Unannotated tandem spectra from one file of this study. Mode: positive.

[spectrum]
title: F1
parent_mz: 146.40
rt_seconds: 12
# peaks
87.00 / 100; 62.24 / 35; 56.13 / 34; 61.22 / 31; 67.30 / 31; 63.22 / 31; 58.16 / 31; 65.33 / 30;
68.41 / 28; 54.45 / 27; 59.06 / 26; 52.42 / 25; 66.15 / 25; 69.32 / 25

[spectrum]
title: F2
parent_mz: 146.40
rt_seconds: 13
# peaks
87.07 / 100; 69.95 / 46; 68.74 / 38; 56.81 / 36; 52.78 / 35; 71.97 / 34; 83.46 / 34; 66.70 / 33;
62.77 / 33; 72.99 / 33; 61.80 / 32; 74.14 / 32; 65.64 / 31; 60.78 / 31

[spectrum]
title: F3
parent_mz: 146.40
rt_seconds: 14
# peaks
87.07 / 100; 52.66 / 44; 62.28 / 39; 66.11 / 37; 50.49 / 36; 53.56 / 33; 61.22 / 33; 68.08 / 32;
60.21 / 32; 73.51 / 32; 65.09 / 31; 59.29 / 30; 64.19 / 30; 55.52 / 30

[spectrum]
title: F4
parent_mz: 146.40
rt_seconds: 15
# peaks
86.97 / 100; 61.63 / 44; 56.46 / 44; 67.95 / 43; 62.68 / 43; 59.64 / 41; 64.72 / 38; 55.48 / 36;
63.70 / 36; 65.69 / 36; 69.85 / 35; 53.26 / 33; 58.44 / 33; 66.85 / 32

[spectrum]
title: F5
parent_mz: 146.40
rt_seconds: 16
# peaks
87.08 / 100; 62.76 / 51; 63.96 / 49; 51.65 / 46; 61.69 / 46; 59.78 / 43; 55.69 / 43; 60.75 / 38;
57.73 / 38; 50.57 / 38; 56.71 / 37; 73.65 / 36; 52.73 / 34; 79.44 / 34

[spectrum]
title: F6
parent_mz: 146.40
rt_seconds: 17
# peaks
87.05 / 100; 57.18 / 47; 62.05 / 44; 59.96 / 41; 67.64 / 36; 84.22 / 35; 65.75 / 35; 60.95 / 34;
56.16 / 32; 72.28 / 32; 62.98 / 30; 58.99 / 29; 58.12 / 29; 70.47 / 28

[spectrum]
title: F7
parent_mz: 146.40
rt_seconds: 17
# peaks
87.04 / 100; 55.50 / 49; 64.49 / 45; 62.44 / 44; 57.48 / 44; 65.67 / 44; 61.34 / 42; 68.84 / 42;
56.47 / 39; 67.68 / 37; 50.50 / 36; 59.33 / 36; 60.35 / 35; 51.40 / 35

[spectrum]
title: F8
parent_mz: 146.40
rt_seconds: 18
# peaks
87.07 / 100; 57.37 / 48; 62.54 / 46; 60.45 / 45; 55.56 / 45; 70.37 / 42; 59.34 / 41; 50.54 / 40;
54.29 / 39; 56.45 / 38; 82.59 / 37; 65.60 / 36; 64.64 / 36; 61.51 / 34

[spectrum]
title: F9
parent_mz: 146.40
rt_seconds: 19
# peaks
87.07 / 100; 58.73 / 42; 62.41 / 40; 67.26 / 35; 56.61 / 34; 71.26 / 34; 79.31 / 33; 75.15 / 33;
65.41 / 32; 61.43 / 32; 64.38 / 32; 70.11 / 31; 72.28 / 30; 60.50 / 28

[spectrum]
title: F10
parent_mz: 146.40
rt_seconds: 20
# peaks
87.01 / 100; 74.45 / 29; 62.41 / 29; 54.27 / 29; 73.38 / 29; 60.08 / 28; 68.81 / 27; 59.13 / 27;
55.31 / 25; 61.14 / 25; 66.91 / 25; 71.58 / 22; 57.22 / 22; 76.36 / 21

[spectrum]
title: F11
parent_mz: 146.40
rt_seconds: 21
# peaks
87.02 / 100; 61.61 / 39; 55.56 / 38; 56.54 / 35; 53.65 / 34; 67.19 / 34; 57.52 / 33; 73.37 / 33;
52.47 / 33; 62.70 / 33; 60.58 / 32; 71.22 / 31; 76.97 / 29; 81.99 / 29

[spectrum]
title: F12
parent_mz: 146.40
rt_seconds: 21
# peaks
87.04 / 100; 58.12 / 43; 59.92 / 31; 53.30 / 31; 56.99 / 29; 70.89 / 28; 74.95 / 27; 61.01 / 27;
62.83 / 27; 72.04 / 26; 84.25 / 24; 104.40 / 23; 88.09 / 23; 81.00 / 23

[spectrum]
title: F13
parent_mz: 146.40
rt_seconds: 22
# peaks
87.06 / 100; 56.57 / 49; 55.50 / 39; 52.49 / 39; 62.40 / 37; 68.63 / 37; 61.38 / 36; 57.48 / 35;
69.70 / 34; 65.30 / 32; 66.41 / 31; 54.46 / 31; 59.37 / 30; 72.47 / 30

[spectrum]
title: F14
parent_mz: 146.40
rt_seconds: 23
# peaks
87.02 / 100; 59.44 / 42; 68.90 / 39; 60.51 / 39; 51.63 / 38; 55.27 / 38; 57.42 / 37; 61.48 / 35;
56.30 / 34; 58.37 / 33; 69.90 / 31; 53.47 / 30; 67.78 / 29; 74.59 / 28

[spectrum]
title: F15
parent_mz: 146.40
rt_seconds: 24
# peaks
87.06 / 100; 57.50 / 50; 50.61 / 43; 56.39 / 43; 76.74 / 42; 51.53 / 40; 67.39 / 39; 59.56 / 37;
75.39 / 36; 63.42 / 36; 53.36 / 35; 52.54 / 35; 62.55 / 33; 61.48 / 33

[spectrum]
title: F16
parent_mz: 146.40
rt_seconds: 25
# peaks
87.06 / 100; 57.07 / 44; 61.74 / 41; 51.54 / 40; 72.73 / 38; 66.82 / 38; 60.72 / 37; 62.72 / 36;
63.74 / 35; 53.45 / 34; 73.69 / 34; 58.84 / 34; 68.66 / 34; 67.79 / 33

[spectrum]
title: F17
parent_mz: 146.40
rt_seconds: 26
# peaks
87.01 / 100; 66.61 / 48; 65.63 / 46; 59.44 / 46; 60.51 / 46; 58.43 / 44; 64.61 / 44; 67.71 / 43;
61.51 / 39; 63.40 / 38; 55.67 / 38; 69.68 / 37; 84.16 / 35; 73.62 / 33

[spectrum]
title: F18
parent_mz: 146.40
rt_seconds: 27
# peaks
87.01 / 100; 67.46 / 47; 63.33 / 34; 61.27 / 33; 69.59 / 32; 66.36 / 31; 51.58 / 30; 59.29 / 30;
68.43 / 29; 54.53 / 29; 82.74 / 28; 83.83 / 27; 72.35 / 27; 62.34 / 27

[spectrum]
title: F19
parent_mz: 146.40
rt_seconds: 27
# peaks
86.96 / 100; 56.19 / 45; 55.28 / 38; 57.31 / 36; 69.00 / 35; 67.94 / 33; 60.33 / 33; 62.02 / 33;
63.08 / 32; 78.29 / 31; 54.30 / 31; 59.20 / 29; 51.45 / 28; 65.91 / 25

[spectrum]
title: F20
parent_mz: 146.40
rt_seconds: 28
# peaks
87.01 / 100; 55.56 / 43; 62.95 / 41; 57.53 / 39; 51.59 / 37; 60.80 / 35; 59.70 / 35; 61.84 / 33;
58.53 / 32; 52.49 / 31; 56.57 / 29; 66.05 / 28; 54.54 / 28; 63.96 / 28

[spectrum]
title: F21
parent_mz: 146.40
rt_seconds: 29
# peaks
87.03 / 100; 62.45 / 42; 61.42 / 41; 56.63 / 39; 51.53 / 36; 59.22 / 36; 53.43 / 34; 63.32 / 33;
68.52 / 33; 66.46 / 33; 65.17 / 31; 60.19 / 30; 54.58 / 30; 90.33 / 29

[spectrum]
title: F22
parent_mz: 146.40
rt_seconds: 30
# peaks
87.07 / 100; 56.64 / 46; 75.66 / 46; 68.25 / 46; 55.66 / 42; 66.11 / 42; 73.57 / 41; 62.56 / 41;
67.10 / 41; 61.54 / 40; 53.39 / 38; 71.34 / 37; 91.80 / 37; 54.57 / 36

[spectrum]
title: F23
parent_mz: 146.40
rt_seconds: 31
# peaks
87.08 / 100; 57.34 / 51; 55.30 / 38; 59.30 / 36; 61.17 / 34; 75.04 / 32; 56.21 / 31; 52.38 / 31;
68.94 / 30; 72.07 / 29; 65.18 / 29; 73.90 / 28; 64.11 / 28; 54.33 / 28

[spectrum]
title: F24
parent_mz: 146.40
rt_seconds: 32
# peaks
87.04 / 100; 61.73 / 55; 55.93 / 44; 67.54 / 43; 56.90 / 41; 57.91 / 40; 59.73 / 39; 74.49 / 39;
85.93 / 39; 71.69 / 38; 69.57 / 38; 81.66 / 36; 58.86 / 35; 62.73 / 35

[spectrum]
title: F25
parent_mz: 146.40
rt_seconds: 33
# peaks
87.04 / 100; 60.79 / 38; 57.19 / 36; 62.99 / 33; 56.24 / 32; 67.06 / 29; 65.99 / 28; 64.04 / 28;
61.85 / 27; 87.99 / 27; 75.97 / 27; 68.11 / 27; 52.39 / 26; 54.31 / 25

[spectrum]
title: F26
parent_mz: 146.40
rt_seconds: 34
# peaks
87.04 / 100; 62.40 / 46; 59.38 / 42; 57.30 / 42; 50.51 / 40; 51.55 / 39; 63.34 / 38; 53.49 / 37;
65.42 / 35; 56.27 / 34; 67.54 / 34; 55.30 / 34; 58.26 / 34; 60.34 / 32

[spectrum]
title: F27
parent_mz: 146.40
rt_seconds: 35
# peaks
87.06 / 100; 55.48 / 51; 69.55 / 51; 70.62 / 44; 68.46 / 43; 67.54 / 42; 63.87 / 42; 59.80 / 41;
62.91 / 38; 57.67 / 38; 66.57 / 38; 54.39 / 37; 51.46 / 37; 61.83 / 36

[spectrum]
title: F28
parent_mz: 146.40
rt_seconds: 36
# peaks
87.05 / 100; 78.06 / 36; 56.19 / 36; 54.28 / 35; 52.37 / 34; 63.09 / 33; 58.22 / 33; 64.06 / 33;
62.04 / 32; 59.22 / 32; 55.19 / 31; 81.58 / 31; 51.47 / 30; 82.65 / 29

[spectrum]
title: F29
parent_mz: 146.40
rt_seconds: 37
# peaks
87.07 / 100; 62.04 / 42; 61.03 / 41; 54.30 / 40; 68.87 / 38; 67.81 / 35; 70.94 / 34; 77.81 / 34;
69.85 / 34; 56.10 / 33; 71.92 / 33; 72.90 / 32; 88.21 / 30; 56.94 / 29

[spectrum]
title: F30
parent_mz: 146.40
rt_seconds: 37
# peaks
87.00 / 100; 59.69 / 45; 60.86 / 40; 56.72 / 35; 63.80 / 34; 74.72 / 31; 84.89 / 29; 91.03 / 29;
79.42 / 28; 68.60 / 28; 70.61 / 26; 54.70 / 26; 61.74 / 26; 67.59 / 26

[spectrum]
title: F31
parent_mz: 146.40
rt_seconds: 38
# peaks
87.02 / 100; 55.50 / 47; 61.51 / 46; 60.43 / 45; 63.39 / 45; 68.48 / 43; 56.58 / 43; 64.34 / 39;
57.55 / 38; 83.94 / 38; 51.52 / 36; 58.56 / 35; 66.32 / 35; 53.39 / 35

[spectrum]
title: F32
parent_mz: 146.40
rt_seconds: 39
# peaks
87.06 / 100; 58.66 / 40; 56.59 / 37; 75.93 / 37; 65.59 / 34; 72.70 / 33; 66.72 / 30; 54.46 / 30;
52.56 / 30; 63.47 / 30; 55.49 / 30; 64.64 / 30; 101.22 / 28; 62.45 / 28

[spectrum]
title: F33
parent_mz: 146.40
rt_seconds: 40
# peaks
86.95 / 100; 64.93 / 38; 56.92 / 37; 55.89 / 34; 59.83 / 34; 62.02 / 33; 53.33 / 32; 77.27 / 32;
57.87 / 31; 50.48 / 30; 60.91 / 30; 68.00 / 29; 79.31 / 29; 73.65 / 29

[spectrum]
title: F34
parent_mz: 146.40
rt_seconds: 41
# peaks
87.02 / 100; 55.72 / 35; 61.60 / 33; 69.50 / 31; 52.74 / 28; 50.56 / 28; 70.59 / 28; 51.60 / 27;
53.75 / 26; 74.81 / 25; 73.70 / 25; 72.49 / 25; 60.40 / 24; 67.57 / 24

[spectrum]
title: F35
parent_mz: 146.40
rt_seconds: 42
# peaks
87.02 / 100; 60.84 / 44; 59.01 / 41; 61.78 / 41; 68.68 / 40; 58.11 / 39; 62.66 / 38; 53.09 / 36;
63.68 / 34; 65.58 / 33; 67.62 / 33; 54.09 / 33; 57.11 / 31; 93.83 / 30

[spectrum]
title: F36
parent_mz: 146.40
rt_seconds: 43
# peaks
87.01 / 100; 56.73 / 40; 63.34 / 37; 65.34 / 37; 67.30 / 35; 57.71 / 34; 69.30 / 34; 75.21 / 33;
62.26 / 32; 58.66 / 32; 54.62 / 32; 68.41 / 32; 55.72 / 31; 71.31 / 31

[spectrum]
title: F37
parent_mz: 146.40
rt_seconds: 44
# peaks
87.06 / 100; 55.62 / 44; 52.46 / 41; 57.79 / 37; 65.81 / 35; 56.74 / 35; 67.78 / 32; 77.64 / 32;
64.86 / 31; 68.80 / 31; 54.54 / 31; 59.80 / 31; 78.67 / 28; 63.80 / 27

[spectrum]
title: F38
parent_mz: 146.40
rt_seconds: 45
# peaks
87.04 / 100; 55.87 / 50; 67.28 / 42; 56.92 / 38; 52.49 / 38; 65.35 / 36; 63.58 / 34; 57.82 / 34;
75.19 / 33; 53.60 / 33; 93.40 / 31; 68.23 / 31; 90.09 / 31; 82.60 / 30

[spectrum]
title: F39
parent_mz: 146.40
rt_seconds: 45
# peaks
87.03 / 100; 61.57 / 38; 63.40 / 34; 52.32 / 34; 67.21 / 33; 58.52 / 32; 70.84 / 32; 59.54 / 31;
56.37 / 31; 65.18 / 30; 92.50 / 29; 76.60 / 29; 50.46 / 28; 53.45 / 28

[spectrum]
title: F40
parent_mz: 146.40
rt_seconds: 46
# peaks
87.04 / 100; 60.94 / 48; 58.93 / 44; 61.95 / 41; 56.94 / 38; 68.58 / 38; 55.81 / 37; 66.68 / 35;
54.78 / 35; 53.65 / 34; 64.84 / 32; 71.19 / 32; 89.19 / 32; 74.20 / 31

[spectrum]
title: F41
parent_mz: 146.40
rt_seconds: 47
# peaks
86.98 / 100; 55.68 / 42; 56.77 / 40; 64.70 / 38; 68.79 / 32; 57.91 / 32; 54.69 / 31; 67.69 / 31;
52.56 / 30; 79.85 / 29; 59.77 / 28; 83.15 / 28; 71.53 / 27; 60.76 / 25

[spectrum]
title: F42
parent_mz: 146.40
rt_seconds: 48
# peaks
87.01 / 100; 73.17 / 38; 53.54 / 36; 59.94 / 34; 56.08 / 33; 57.11 / 33; 58.99 / 32; 64.47 / 31;
62.67 / 31; 51.53 / 30; 70.21 / 30; 61.66 / 30; 67.39 / 28; 66.39 / 28

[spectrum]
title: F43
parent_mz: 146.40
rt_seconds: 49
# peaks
87.05 / 100; 65.32 / 46; 55.45 / 39; 67.30 / 37; 62.35 / 36; 75.49 / 35; 73.57 / 34; 54.51 / 32;
63.32 / 32; 56.58 / 31; 83.18 / 31; 68.20 / 28; 70.27 / 27; 60.45 / 27

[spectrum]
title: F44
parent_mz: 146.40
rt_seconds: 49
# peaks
86.95 / 100; 57.44 / 40; 55.36 / 38; 58.35 / 38; 56.35 / 37; 73.35 / 36; 53.58 / 34; 60.49 / 33;
67.21 / 33; 61.38 / 31; 54.43 / 29; 64.25 / 29; 70.14 / 29; 65.33 / 27

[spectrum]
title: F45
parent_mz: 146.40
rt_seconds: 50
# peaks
87.07 / 100; 72.72 / 33; 60.05 / 31; 55.55 / 31; 68.55 / 29; 65.89 / 28; 61.08 / 27; 56.58 / 27;
62.86 / 27; 77.65 / 26; 64.86 / 26; 63.87 / 26; 52.42 / 26; 79.53 / 25

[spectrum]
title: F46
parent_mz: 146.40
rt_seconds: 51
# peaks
87.07 / 100; 54.79 / 53; 57.59 / 52; 55.75 / 44; 60.55 / 41; 67.48 / 39; 66.48 / 37; 69.46 / 36;
73.31 / 36; 56.65 / 35; 59.55 / 35; 84.42 / 34; 62.57 / 34; 52.58 / 32

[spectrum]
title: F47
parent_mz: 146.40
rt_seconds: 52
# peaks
87.06 / 100; 68.25 / 61; 69.33 / 61; 59.59 / 60; 70.45 / 60; 61.53 / 57; 62.46 / 54; 75.44 / 53;
81.46 / 49; 57.55 / 48; 58.58 / 47; 60.49 / 47; 54.62 / 46; 74.31 / 46

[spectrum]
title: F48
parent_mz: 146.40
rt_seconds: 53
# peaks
86.99 / 100; 56.30 / 38; 63.03 / 36; 74.32 / 33; 58.25 / 33; 60.11 / 31; 52.51 / 31; 65.80 / 31;
95.96 / 27; 89.85 / 26; 57.21 / 26; 53.46 / 25; 66.79 / 25; 50.55 / 24

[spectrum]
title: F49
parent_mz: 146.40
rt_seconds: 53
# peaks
86.96 / 100; 64.83 / 67; 56.31 / 66; 60.46 / 63; 65.87 / 61; 55.32 / 50; 57.32 / 47; 68.77 / 47;
71.68 / 46; 62.24 / 45; 105.41 / 44; 54.33 / 42; 73.94 / 41; 66.87 / 41

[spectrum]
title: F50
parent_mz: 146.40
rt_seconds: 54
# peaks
86.99 / 100; 55.52 / 37; 52.51 / 37; 60.27 / 36; 62.48 / 35; 66.78 / 34; 53.52 / 34; 72.57 / 33;
68.70 / 33; 56.50 / 33; 81.47 / 31; 57.44 / 29; 63.55 / 29; 64.74 / 29

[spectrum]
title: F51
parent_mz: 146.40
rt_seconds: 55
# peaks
87.02 / 100; 57.23 / 39; 62.19 / 37; 60.32 / 34; 70.04 / 33; 58.13 / 30; 59.21 / 30; 56.11 / 30;
79.22 / 30; 75.21 / 29; 67.10 / 29; 64.22 / 29; 61.19 / 29; 105.02 / 29

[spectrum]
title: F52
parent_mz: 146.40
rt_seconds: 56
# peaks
87.01 / 100; 56.45 / 38; 68.73 / 36; 62.64 / 33; 57.44 / 32; 54.58 / 31; 72.69 / 31; 75.47 / 31;
59.49 / 30; 61.52 / 28; 67.75 / 28; 64.80 / 28; 71.64 / 27; 65.74 / 26

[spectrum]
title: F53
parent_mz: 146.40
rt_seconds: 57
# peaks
87.02 / 100; 59.18 / 39; 62.19 / 37; 61.07 / 37; 56.23 / 35; 50.61 / 32; 80.39 / 31; 66.78 / 30;
64.53 / 30; 63.37 / 30; 57.21 / 30; 84.26 / 28; 68.76 / 28; 79.42 / 28

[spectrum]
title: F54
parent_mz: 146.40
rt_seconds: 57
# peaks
87.07 / 100; 60.86 / 45; 59.78 / 42; 51.56 / 41; 62.76 / 38; 52.68 / 38; 64.88 / 38; 63.68 / 36;
56.62 / 36; 66.99 / 36; 68.89 / 36; 58.64 / 35; 54.76 / 35; 79.74 / 34

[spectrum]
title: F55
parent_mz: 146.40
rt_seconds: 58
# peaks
87.01 / 100; 55.51 / 42; 57.59 / 41; 56.60 / 36; 63.39 / 35; 67.25 / 32; 61.34 / 32; 68.33 / 31;
52.61 / 31; 74.98 / 29; 54.42 / 29; 72.13 / 28; 74.03 / 28; 59.51 / 28

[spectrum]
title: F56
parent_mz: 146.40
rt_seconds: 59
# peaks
87.07 / 100; 55.72 / 42; 56.78 / 37; 65.89 / 35; 61.92 / 34; 67.02 / 32; 68.03 / 31; 52.32 / 31;
54.50 / 31; 94.92 / 30; 73.90 / 30; 59.73 / 30; 58.76 / 30; 64.78 / 28

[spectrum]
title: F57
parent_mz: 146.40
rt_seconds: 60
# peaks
87.01 / 100; 61.39 / 37; 53.30 / 31; 65.55 / 31; 56.38 / 30; 80.74 / 29; 78.85 / 28; 63.57 / 28;
69.53 / 28; 62.45 / 27; 71.57 / 27; 66.37 / 25; 73.72 / 25; 58.38 / 25

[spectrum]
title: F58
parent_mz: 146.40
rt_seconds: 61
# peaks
87.04 / 100; 62.63 / 53; 58.52 / 51; 81.34 / 48; 60.60 / 46; 72.37 / 42; 74.47 / 41; 61.55 / 41;
79.36 / 41; 66.31 / 39; 59.51 / 37; 67.13 / 37; 70.18 / 37; 57.38 / 36

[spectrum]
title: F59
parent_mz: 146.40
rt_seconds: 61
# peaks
86.98 / 100; 55.54 / 55; 50.57 / 46; 54.37 / 46; 57.55 / 44; 59.45 / 43; 74.73 / 43; 61.55 / 42;
64.45 / 42; 60.48 / 42; 62.41 / 41; 69.53 / 40; 72.56 / 40; 56.53 / 39

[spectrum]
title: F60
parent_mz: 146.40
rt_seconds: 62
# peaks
87.07 / 100; 65.15 / 47; 66.07 / 43; 57.14 / 41; 69.16 / 40; 76.42 / 40; 63.88 / 39; 67.18 / 37;
53.53 / 37; 59.04 / 37; 61.01 / 36; 68.14 / 35; 74.26 / 34; 89.13 / 34

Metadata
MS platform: LTQ FT
This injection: method: targeted MS/MS; run type: standard; material: Acetylcholine standard
Data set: Leech Ganglia small metabolites nanoDESI-MS/MS and Standards
MassIVE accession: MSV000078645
